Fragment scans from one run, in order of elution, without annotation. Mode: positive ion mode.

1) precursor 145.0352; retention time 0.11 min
56.9652;4|62.9294;2|84.9598;100|85.9632;2|86.9557;1|97.0076;4|100.1119;1|102.9702;22
103.9555;2|104.0086;1|118.9674;2|120.9807;10|121.9661;16|122.0192;68|123.0226;1|125.9864;1

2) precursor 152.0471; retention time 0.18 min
58.0655;17|59.0734;31|70.9421;11|84.9597;6|88.0041;4|88.9524;2|92.9495;2|97.0087;2
100.0242;7|105.0032;2|111.9683;22|113.9633;4|128.0192;15|129.0202;4|129.9790;11|130.0166;4
146.0298;2|152.0472;100

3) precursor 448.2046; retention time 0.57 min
72.0809;11|83.9780;5|127.0866;12|143.8969;5|181.9834;5|183.1125;12|201.0691;5|203.0565;6
264.0030;6|397.7256;6|448.2040;100

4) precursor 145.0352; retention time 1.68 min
56.9652;3|62.9295;2|72.0811;2|78.9973;1|81.0143;1|84.9598;100|85.9632;3|97.0077;7
102.9702;21|103.9557;2|104.0085;2|120.9809;9|121.9661;14|122.0192;85

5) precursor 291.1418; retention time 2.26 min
51.9598;4|73.9409;4|87.0755;4|101.0599;5|107.0855;4|140.0683;9|155.0102;16|231.1102;100
232.1138;8|232.9301;6|291.1425;76

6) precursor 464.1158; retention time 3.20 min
65.0484;1|69.9977;1|164.9808;2|236.0596;4|254.0698;16|341.1165;16|359.1280;100|360.1317;11
377.1384;31|377.4667;2|378.1406;2|437.0196;2|441.0969;4

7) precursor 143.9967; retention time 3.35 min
56.9652;8|61.0075;1|62.9294;2|70.0128;17|79.0180;100|80.0159;1|84.9597;34|88.0231;46
97.0077;2|97.0284;2|102.9702;7|120.0235;4|120.9807;3|121.9661;11|122.0191;18

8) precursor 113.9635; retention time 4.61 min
62.0241;3|70.0653;2|71.0293;100|71.9404;3|72.0810;2|72.9373;30|80.0345;20|81.0145;2
81.9958;2|90.0196;2|90.9476;14|91.0010;8|91.9994;2|96.0807;7|100.0241;4|108.9580;4
113.9637;4

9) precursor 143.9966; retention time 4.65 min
56.9652;9|61.0076;1|62.9293;2|70.0128;18|79.0180;100|81.0143;1|84.9597;10|85.0179;1
88.0231;43|97.0283;1|102.9701;2|103.9554;1|121.9661;11|122.0192;7

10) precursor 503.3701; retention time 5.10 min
57.0340;3|81.0700;6|95.0857;9|101.0398;4|105.0696;4|109.1010;6|119.0856;4|121.1010;5
133.1010;7|135.1170;5|145.1012;7|147.1167;5|173.1322;4|191.1088;4|411.6545;4|433.4607;4
496.9604;4|503.3753;100

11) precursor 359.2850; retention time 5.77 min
81.0700;62|93.0698;32|95.0855;67|107.0855;40|109.1011;53|121.1010;41|133.1011;32|135.1167;51
136.1202;41|147.1168;40|148.1201;32|149.1325;38|161.1325;36|162.1358;38|216.1828;63|222.1569;32
248.1724;42|359.2852;100

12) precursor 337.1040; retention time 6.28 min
67.0546;8|71.0857;8|80.9478;12|83.0856;11|95.0854;8|102.0004;6|121.1012;8|185.0609;7
232.9278;12|337.1046;100

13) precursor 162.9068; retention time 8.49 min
90.9768;13|105.0333;100|113.9633;15

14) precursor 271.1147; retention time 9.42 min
55.9847;3|68.0842;3|90.9764;6|124.0865;4|135.0027;33|144.8497;3|162.9974;16|184.8888;39
185.8877;4|196.9605;3|225.1084;4|230.1414;4|271.1148;100

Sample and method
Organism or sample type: Mus musculus
MS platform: Q Exactive
Preparation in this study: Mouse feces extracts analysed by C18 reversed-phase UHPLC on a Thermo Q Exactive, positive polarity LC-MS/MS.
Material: feces
Genotype: wild type
Medium: high-fat diet
Data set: SEED - Fpr1
